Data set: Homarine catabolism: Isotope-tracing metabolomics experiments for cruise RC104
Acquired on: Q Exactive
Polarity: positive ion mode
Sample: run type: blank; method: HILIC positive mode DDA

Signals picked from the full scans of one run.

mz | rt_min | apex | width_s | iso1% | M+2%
195.123 | 0.13 | 7.1e3 | 9 | - | -
184.920 | 0.16 | 4.9e3 | 75 | - | -
275.117 | 0.23 | 6.2e3 | 71 | - | -
172.181 | 0.26 | 6.0e3 | 63 | - | -
186.222 | 0.31 | 5.6e3 | 75 | - | -
83.257 | 0.33 | 6.6e3 | 14 | - | -
83.047 | 0.33 | 6.3e3 | 34 | - | -
227.162 | 0.36 | 6.2e3 | 66 | - | -
147.984 | 0.36 | 5.0e3 | 60 | - | -
240.884 | 0.36 | 4.7e3 | 32 | - | -
162.099 | 0.39 | 5.0e3 | 27 | - | -
140.021 | 0.41 | 5.0e3 | 18 | - | -
213.094 | 0.43 | 7.4e3 | 26 | - | -
123.055 | 0.43 | 4.8e3 | 30 | - | -
88.022 | 0.46 | 5.4e3 | 27 | - | -
245.095 | 0.48 | 6.0e3 | 13 | - | -
250.988 | 0.48 | 4.7e3 | 38 | - | -
226.932 | 0.54 | 4.8e3 | 11 | - | -
272.295 | 0.54 | 4.7e3 | 51 | - | -
122.071 | 0.56 | 5.6e3 | 22 | - | -
225.029 | 0.61 | 4.9e3 | 69 | - | -
210.058 | 0.61 | 4.9e3 | 53 | - | -
154.119 | 0.66 | 4.9e3 | 36 | - | -
83.257 | 0.68 | 5.3e3 | 9 | - | -
195.123 | 0.74 | 8.5e3 | 22 | - | -
218.154 | 0.74 | 5.1e3 | 21 | - | -
83.075 | 0.76 | 6.9e3 | 36 | - | -
261.143 | 0.76 | 5.3e3 | 36 | - | -
248.201 | 0.76 | 5.2e3 | 42 | - | -
188.027 | 0.76 | 5.0e3 | 13 | - | -
233.190 | 0.81 | 4.8e3 | 21 | - | -
213.093 | 0.83 | 7.5e3 | 24 | - | -
206.190 | 0.83 | 5.3e3 | 32 | - | -
98.080 | 0.83 | 5.1e3 | 48 | - | -
120.081 | 0.83 | 4.9e3 | 56 | - | -
67.030 | 0.83 | 4.9e3 | 51 | - | -
231.185 | 0.89 | 4.9e3 | 12 | - | -
195.123 | 0.91 | 9.5e3 | 6 | - | -
111.039 | 0.93 | 9.7e3 | 39 | - | -
300.290 | 0.96 | 4.8e3 | 12 | - | -
253.923 | 0.99 | 4.9e3 | 62 | - | -
238.180 | 1.06 | 6.9e3 | 31 | - | -
195.123 | 1.09 | 8.8e3 | 19 | - | -
213.094 | 1.09 | 5.8e3 | 29 | - | -
228.123 | 1.09 | 4.9e3 | 9 | - | -
147.080 | 1.14 | 5.2e3 | 78 | - | -
209.165 | 1.14 | 5.2e3 | 45 | - | -
140.143 | 1.16 | 5.5e3 | 18 | - | -
83.257 | 1.16 | 5.5e3 | 33 | - | -
183.160 | 1.21 | 5.3e3 | 33 | - | -
580.336 | 1.29 | 1.1e4 | 24 | - | -
596.327 | 1.29 | 9.6e3 | 27 | - | -
500.379 | 1.31 | 7.1e3 | 12 | - | -
442.337 | 1.34 | 3.6e4 | 25 | 26 | -
243.183 | 1.34 | 2.3e4 | 41 | - | -
479.268 | 1.34 | 1.1e4 | 25 | - | -
520.278 | 1.34 | 7.3e3 | 12 | - | -
187.144 | 1.34 | 5.6e3 | 74 | - | -
522.294 | 1.36 | 3.3e4 | 24 | 25 | -
462.236 | 1.36 | 1.4e4 | 21 | - | -
640.317 | 1.36 | 1.1e4 | 30 | - | -
415.211 | 1.39 | 2.1e4 | 36 | 28 | -
684.344 | 1.39 | 2.0e4 | 31 | 43 | -
389.251 | 1.39 | 8.3e3 | 12 | - | -
396.295 | 1.39 | 7.0e3 | 13 | - | -
231.251 | 1.39 | 4.8e3 | 35 | - | -
460.269 | 1.41 | 2.9e4 | 18 | 31 | -
492.283 | 1.41 | 1.0e4 | 19 | - | -
400.078 | 1.41 | 9.1e3 | 19 | - | -
412.327 | 1.41 | 6.8e3 | 12 | - | -
352.269 | 1.41 | 6.2e3 | 6 | - | -
479.299 | 1.43 | 2.7e4 | 13 | - | -
382.280 | 1.43 | 1.9e4 | 31 | - | -
385.299 | 1.43 | 1.7e4 | 26 | - | -
404.195 | 1.43 | 1.5e4 | 15 | - | -
203.107 | 1.43 | 5.5e3 | 34 | - | -
331.209 | 1.46 | 1.9e4 | 15 | - | -
411.165 | 1.46 | 7.4e3 | 12 | - | -
354.285 | 1.49 | 3.3e4 | 20 | 20 | -
434.242 | 1.49 | 2.2e4 | 18 | - | -
367.269 | 1.49 | 2.1e4 | 25 | - | -
456.223 | 1.49 | 2.1e4 | 18 | - | -
249.206 | 1.49 | 1.4e4 | 20 | - | -
464.213 | 1.49 | 1.2e4 | 35 | - | -
294.227 | 1.49 | 1.1e4 | 15 | - | -
712.375 | 1.49 | 8.5e3 | 25 | - | -
282.075 | 1.49 | 8.2e3 | 7 | - | -
440.322 | 1.49 | 8.2e3 | 22 | - | -
455.189 | 1.51 | 1.3e4 | 28 | - | -
382.258 | 1.51 | 1.2e4 | 38 | - | -
296.243 | 1.54 | 3.2e4 | 17 | - | -
398.181 | 1.54 | 2.2e4 | 17 | - | -
348.169 | 1.54 | 2.0e4 | 13 | - | -
324.217 | 1.54 | 1.5e4 | 47 | - | -
273.167 | 1.54 | 9.3e3 | 7 | - | -
266.232 | 1.54 | 8.0e3 | 13 | - | -
358.201 | 1.54 | 7.8e3 | 19 | - | -
421.257 | 1.56 | 3.4e4 | 17 | - | -
394.207 | 1.56 | 3.3e4 | 38 | - | -
384.238 | 1.56 | 1.4e4 | 39 | - | -
334.201 | 1.56 | 1.3e4 | 22 | - | -
353.124 | 1.56 | 1.3e4 | 12 | - | -
348.217 | 1.56 | 1.2e4 | 29 | - | -
315.195 | 1.56 | 1.0e4 | 13 | - | -
268.154 | 1.56 | 9.9e3 | 32 | - | -
335.221 | 1.56 | 9.4e3 | 17 | - | -
682.364 | 1.56 | 8.9e3 | 15 | - | -
474.203 | 1.58 | 2.7e4 | 23 | - | -
177.055 | 1.58 | 1.9e4 | 33 | - | -
433.241 | 1.58 | 1.4e4 | 31 | - | -
390.227 | 1.58 | 1.3e4 | 27 | - | -
308.206 | 1.58 | 1.1e4 | 16 | - | -
302.232 | 1.58 | 1.1e4 | 17 | - | -
342.227 | 1.58 | 1.1e4 | 10 | - | -
556.296 | 1.58 | 1.0e4 | 24 | - | -
394.222 | 1.58 | 1.0e4 | 25 | - | -
322.222 | 1.58 | 9.7e3 | 38 | - | -
300.121 | 1.58 | 9.4e3 | 7 | - | -
388.211 | 1.58 | 7.6e3 | 15 | - | -
344.070 | 1.61 | 3.4e4 | 20 | - | -
346.068 | 1.61 | 3.2e4 | 17 | - | -
338.217 | 1.61 | 2.9e4 | 32 | - | -
524.270 | 1.61 | 2.6e4 | 39 | - | -
300.217 | 1.61 | 2.6e4 | 18 | - | -
158.154 | 1.61 | 2.5e4 | 29 | - | -
249.169 | 1.61 | 2.4e4 | 17 | - | -
290.159 | 1.61 | 2.4e4 | 27 | - | -
239.089 | 1.61 | 2.3e4 | 24 | - | -
223.096 | 1.61 | 2.2e4 | 29 | - | -
266.196 | 1.61 | 2.2e4 | 20 | - | -
376.248 | 1.61 | 1.8e4 | 32 | - | -
224.185 | 1.61 | 1.8e4 | 17 | - | -
163.075 | 1.61 | 1.7e4 | 30 | - | -
272.185 | 1.61 | 1.6e4 | 34 | - | -
470.259 | 1.61 | 1.6e4 | 25 | - | -
268.211 | 1.61 | 1.5e4 | 23 | - | -
380.243 | 1.61 | 1.4e4 | 36 | - | -
305.159 | 1.61 | 1.3e4 | 13 | - | -
327.141 | 1.61 | 1.2e4 | 10 | - | -
331.190 | 1.61 | 1.2e4 | 36 | - | -
410.253 | 1.61 | 1.2e4 | 32 | - | -
378.227 | 1.61 | 1.2e4 | 28 | - | -
389.180 | 1.61 | 1.0e4 | 16 | - | -
310.222 | 1.61 | 1.0e4 | 19 | - | -
368.264 | 1.61 | 9.2e3 | 21 | - | -
336.217 | 1.61 | 8.5e3 | 15 | - | -
396.222 | 1.63 | 2.4e4 | 22 | - | -
509.270 | 1.63 | 2.2e4 | 17 | - | -
199.096 | 1.63 | 1.9e4 | 27 | - | -
207.159 | 1.63 | 1.8e4 | 23 | - | -
115.076 | 1.63 | 1.8e4 | 26 | - | -
353.200 | 1.63 | 1.7e4 | 20 | - | -
101.060 | 1.63 | 1.6e4 | 29 | - | -
113.060 | 1.63 | 1.6e4 | 23 | - | -
187.096 | 1.63 | 1.5e4 | 26 | - | -
229.199 | 1.63 | 1.5e4 | 27 | - | -
214.180 | 1.63 | 1.4e4 | 43 | - | -
370.259 | 1.63 | 1.2e4 | 29 | - | -
398.081 | 1.63 | 1.1e4 | 26 | - | -
364.248 | 1.63 | 1.0e4 | 28 | - | -
191.164 | 1.63 | 8.5e3 | 14 | - | -
580.296 | 1.63 | 8.1e3 | 11 | - | -
335.169 | 1.63 | 8.1e3 | 17 | - | -
211.096 | 1.66 | 3.5e4 | 20 | - | -
552.301 | 1.66 | 2.7e4 | 20 | - | -
149.060 | 1.66 | 2.3e4 | 26 | - | -
402.269 | 1.66 | 2.3e4 | 21 | - | -
322.174 | 1.66 | 2.1e4 | 26 | - | -
222.133 | 1.66 | 1.9e4 | 20 | - | -
398.238 | 1.66 | 1.8e4 | 24 | - | -
476.288 | 1.66 | 1.7e4 | 26 | - | -
398.274 | 1.66 | 1.6e4 | 21 | - | -
255.159 | 1.66 | 1.5e4 | 17 | - | -
191.128 | 1.66 | 1.4e4 | 21 | - | -
360.217 | 1.66 | 1.1e4 | 25 | - | -
243.123 | 1.66 | 1.0e4 | 11 | - | -
333.206 | 1.66 | 1.0e4 | 22 | - | -
319.190 | 1.66 | 1.0e4 | 19 | - | -
352.160 | 1.66 | 1.0e4 | 7 | - | -
317.174 | 1.66 | 1.0e4 | 20 | - | -
520.314 | 1.66 | 9.2e3 | 19 | - | -
654.333 | 1.66 | 9.0e3 | 17 | - | -
145.985 | 1.66 | 8.7e3 | 8 | - | -
287.164 | 1.66 | 7.7e3 | 9 | - | -
432.262 | 1.68 | 3.5e4 | 23 | - | -
416.091 | 1.68 | 3.3e4 | 13 | - | -
418.089 | 1.68 | 3.1e4 | 14 | - | -
366.176 | 1.68 | 2.5e4 | 14 | - | -
279.143 | 1.68 | 2.3e4 | 17 | - | -
237.133 | 1.68 | 1.7e4 | 17 | - | -
354.227 | 1.68 | 1.5e4 | 32 | - | -
512.236 | 1.68 | 1.5e4 | 29 | - | -
429.173 | 1.68 | 1.5e4 | 13 | - | -
392.243 | 1.68 | 1.3e4 | 30 | - | -
372.142 | 1.68 | 1.3e4 | 13 | - | -
330.264 | 1.68 | 1.3e4 | 28 | - | -
420.222 | 1.68 | 1.3e4 | 45 | - | -
239.128 | 1.68 | 1.2e4 | 36 | - | -
87.045 | 1.68 | 1.2e4 | 21 | - | -
342.248 | 1.68 | 1.2e4 | 16 | - | -
